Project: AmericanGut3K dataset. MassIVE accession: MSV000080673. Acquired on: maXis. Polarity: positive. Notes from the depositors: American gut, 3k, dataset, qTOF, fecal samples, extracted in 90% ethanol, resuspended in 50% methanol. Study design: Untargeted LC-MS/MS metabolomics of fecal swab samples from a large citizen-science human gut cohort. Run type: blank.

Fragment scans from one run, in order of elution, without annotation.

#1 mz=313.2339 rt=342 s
313.235 1.000
113.090 0.124
275.272 0.107
238.010 0.103
123.115 0.097
253.045 0.090
98.066 0.086
123.077 0.083
126.099 0.083
255.115 0.083

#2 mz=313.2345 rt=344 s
313.237 1.000
293.214 0.113
125.032 0.110
158.034 0.110
197.858 0.110
135.081 0.106
297.187 0.103
311.227 0.103
311.302 0.103
100.084 0.100

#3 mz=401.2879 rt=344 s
401.283 1.000
399.276 0.141
231.089 0.111
377.007 0.105
217.030 0.099
264.930 0.090
119.086 0.084
85.048 0.078
382.015 0.078
290.914 0.075

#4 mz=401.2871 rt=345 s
401.284 1.000
399.263 0.172
346.981 0.105
385.086 0.095
80.948 0.088
159.012 0.088
269.149 0.088
115.960 0.084
222.998 0.078
264.859 0.078

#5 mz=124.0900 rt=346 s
114.955 1.000
113.964 0.576
115.943 0.515

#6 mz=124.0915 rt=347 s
82.066 1.000

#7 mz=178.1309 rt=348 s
119.048 1.000
165.044 0.750
138.928 0.667

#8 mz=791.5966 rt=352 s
791.591 1.000
257.223 0.622
101.096 0.527
158.041 0.527
349.261 0.446
117.092 0.433
341.026 0.433
399.262 0.433
423.071 0.433
670.318 0.392

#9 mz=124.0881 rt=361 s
124.086 1.000
107.056 0.037
83.058 0.036
84.055 0.031

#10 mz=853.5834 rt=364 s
853.591 1.000
815.801 0.100
142.948 0.093
850.677 0.093
359.975 0.086
547.328 0.086
255.008 0.083
600.030 0.076
154.018 0.073
256.168 0.069

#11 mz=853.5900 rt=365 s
853.593 1.000
473.171 0.069
439.192 0.054
251.161 0.051
849.617 0.051
233.170 0.048
704.893 0.046
498.855 0.039
852.046 0.039
359.108 0.036

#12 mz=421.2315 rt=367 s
421.235 1.000
221.053 0.143
161.100 0.119
107.086 0.115
128.954 0.097
320.894 0.097
148.119 0.094
401.045 0.088
146.983 0.079
301.105 0.079

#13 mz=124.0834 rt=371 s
124.087 1.000
84.041 0.023

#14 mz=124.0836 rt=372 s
124.085 1.000
115.964 0.055
107.059 0.044

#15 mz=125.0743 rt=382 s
125.073 1.000
84.040 0.181
83.048 0.124
85.074 0.124
85.040 0.107

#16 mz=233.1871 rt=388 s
217.157 1.000
173.034 0.352
217.127 0.341
210.957 0.330
131.024 0.318
176.108 0.296
150.094 0.284
133.102 0.273
215.116 0.261
167.949 0.216

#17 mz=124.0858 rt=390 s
124.086 1.000
83.060 0.125
84.046 0.063
80.053 0.060
115.945 0.052

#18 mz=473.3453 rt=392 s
473.345 1.000
117.089 0.124
291.221 0.074
307.102 0.061
175.131 0.052
192.962 0.052
363.169 0.052
118.074 0.047
451.037 0.047
146.112 0.046

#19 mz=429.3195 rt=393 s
429.316 1.000
164.934 0.097
174.976 0.074
385.052 0.069
226.942 0.066
90.974 0.064
171.020 0.061
326.263 0.056
177.020 0.051
383.238 0.048

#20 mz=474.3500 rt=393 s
474.347 1.000
363.169 0.617
358.139 0.466
117.090 0.411
136.107 0.397
387.191 0.342
327.261 0.301
332.684 0.274
314.896 0.260
175.133 0.219

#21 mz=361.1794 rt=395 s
361.175 1.000
135.112 0.122
256.275 0.118
341.243 0.118
118.076 0.097
107.083 0.090
327.256 0.080
286.024 0.073
189.075 0.066
95.081 0.059

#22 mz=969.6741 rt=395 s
969.675 1.000
965.702 0.109
966.701 0.074
642.082 0.071
307.170 0.068
201.127 0.065
436.906 0.065
513.856 0.065
619.355 0.062
667.022 0.062

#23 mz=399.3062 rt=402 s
399.306 1.000
173.019 0.073
177.114 0.073
377.007 0.069
285.164 0.057
373.105 0.057
101.095 0.055
302.111 0.055
171.042 0.051
187.041 0.047

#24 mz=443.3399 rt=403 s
443.340 1.000
423.362 0.091
329.184 0.082
268.977 0.073
263.955 0.069
82.940 0.060
101.071 0.060
339.053 0.060
334.052 0.057
363.139 0.057

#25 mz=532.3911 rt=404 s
532.395 1.000
105.067 0.219
287.099 0.199
529.441 0.164
430.230 0.158
304.983 0.151
530.348 0.151
345.001 0.137
472.158 0.137
514.241 0.137

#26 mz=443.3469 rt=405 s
424.188 1.000
117.086 0.966
236.056 0.966
359.036 0.862
378.251 0.862
252.081 0.793
331.855 0.793
425.735 0.655
145.087 0.621
287.799 0.621

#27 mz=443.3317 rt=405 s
443.332 1.000
359.054 0.068
322.185 0.061
368.276 0.056
147.046 0.051
395.251 0.049
322.941 0.046
386.755 0.046
124.938 0.044
226.945 0.044

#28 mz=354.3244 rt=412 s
331.299 1.000
332.302 0.488
133.955 0.195
135.120 0.177
131.051 0.171
303.228 0.171
77.003 0.159
313.302 0.152
139.003 0.134
89.041 0.128

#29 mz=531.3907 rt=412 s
531.385 1.000
353.188 0.079
168.037 0.071
164.009 0.067
80.947 0.057
273.055 0.055
307.101 0.055
349.184 0.052
191.977 0.050
346.998 0.048

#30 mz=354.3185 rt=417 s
331.301 1.000
332.309 0.519
117.072 0.366
354.314 0.290
253.070 0.282
96.088 0.275
303.262 0.267
313.295 0.244
314.300 0.244
145.105 0.237

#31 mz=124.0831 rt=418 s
124.086 1.000
83.057 0.061
79.053 0.051
107.063 0.038

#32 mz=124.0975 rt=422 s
107.060 1.000
108.034 0.488
84.054 0.420
79.049 0.329

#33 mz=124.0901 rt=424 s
124.086 1.000
123.087 0.130
124.039 0.051

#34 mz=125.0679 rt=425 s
111.533 1.000

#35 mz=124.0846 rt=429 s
124.086 1.000
122.098 0.020
80.050 0.020

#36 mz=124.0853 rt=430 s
124.086 1.000
115.963 0.045
107.059 0.041

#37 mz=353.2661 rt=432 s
331.301 1.000
353.271 0.686
332.305 0.230
93.039 0.179
351.266 0.154
135.085 0.132
333.302 0.132
99.071 0.112
77.003 0.109
313.279 0.098

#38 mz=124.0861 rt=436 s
124.086 1.000
83.059 0.031

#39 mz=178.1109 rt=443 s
119.050 1.000

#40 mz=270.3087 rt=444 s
228.136 1.000
230.134 0.801
85.099 0.715
203.880 0.600
252.242 0.600
228.236 0.572

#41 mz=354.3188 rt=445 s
331.301 1.000
313.292 0.267
117.073 0.163
332.298 0.143
131.092 0.129
147.081 0.094
295.282 0.081
314.302 0.081
111.112 0.076
295.140 0.067

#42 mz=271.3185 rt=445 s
271.319 1.000
102.874 0.408
88.072 0.306
224.890 0.276
246.952 0.276
113.091 0.214
231.245 0.204

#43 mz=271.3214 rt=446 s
271.322 1.000
85.101 0.763
197.121 0.443
88.071 0.299
219.204 0.227
148.082 0.196
158.158 0.196

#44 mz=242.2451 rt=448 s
85.102 1.000
186.874 0.557
224.244 0.541
136.085 0.443
200.130 0.410
113.132 0.393
199.226 0.377
120.955 0.328
199.095 0.311

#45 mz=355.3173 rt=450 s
331.303 1.000
313.294 0.322
131.088 0.231
332.303 0.228
75.025 0.109
301.251 0.109
89.042 0.103
95.010 0.103
97.046 0.088
349.315 0.088

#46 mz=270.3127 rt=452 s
263.014 1.000
268.757 0.636
251.136 0.455
85.103 0.418
268.089 0.418
121.076 0.382
228.233 0.291

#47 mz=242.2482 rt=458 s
242.250 1.000
85.101 0.050
223.167 0.050
182.191 0.043
195.133 0.043
197.206 0.039
83.084 0.038
97.102 0.036
215.127 0.031

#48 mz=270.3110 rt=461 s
85.103 1.000
100.083 0.456
158.150 0.368
99.118 0.338
157.012 0.294
91.053 0.279
222.223 0.279
226.140 0.250

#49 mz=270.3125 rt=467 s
270.316 1.000
95.087 0.094
182.067 0.063
85.098 0.060
189.112 0.046
230.150 0.046
153.969 0.045
183.214 0.043
268.778 0.041
229.079 0.039

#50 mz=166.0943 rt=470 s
166.097 1.000
124.085 0.919
125.073 0.172
84.045 0.127
149.076 0.089
148.088 0.050

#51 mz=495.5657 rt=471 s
409.091 1.000
492.450 0.880
355.123 0.840
284.814 0.800

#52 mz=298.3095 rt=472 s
298.313 1.000
256.263 0.772
257.269 0.365
296.297 0.256
213.115 0.090
296.155 0.079
182.894 0.067
135.092 0.059
217.194 0.051
85.063 0.048

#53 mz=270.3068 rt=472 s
85.101 1.000
212.092 0.528

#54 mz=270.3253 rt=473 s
158.144 1.000
230.138 0.808

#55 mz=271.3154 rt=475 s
112.113 1.000
146.809 0.714
230.132 0.679

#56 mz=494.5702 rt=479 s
494.570 1.000
227.204 0.060
284.913 0.050
327.226 0.046
491.362 0.044
90.977 0.034
283.176 0.034

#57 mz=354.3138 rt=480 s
331.300 1.000
354.319 0.645
313.294 0.258
333.301 0.185
77.005 0.173
99.061 0.161
147.082 0.151
145.105 0.114
332.303 0.112
85.046 0.109

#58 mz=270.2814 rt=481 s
270.280 1.000
230.141 0.119
268.276 0.084
85.095 0.078
254.137 0.059
123.111 0.057
156.995 0.057
224.242 0.057
229.876 0.057

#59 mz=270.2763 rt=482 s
270.278 1.000
145.119 0.133
169.865 0.112
126.056 0.108
179.139 0.108
85.102 0.091
253.277 0.075

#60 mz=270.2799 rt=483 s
270.282 1.000
244.786 0.131
83.086 0.125
172.086 0.096
95.086 0.093
124.088 0.089
204.021 0.080
221.135 0.080
135.093 0.073
97.104 0.070
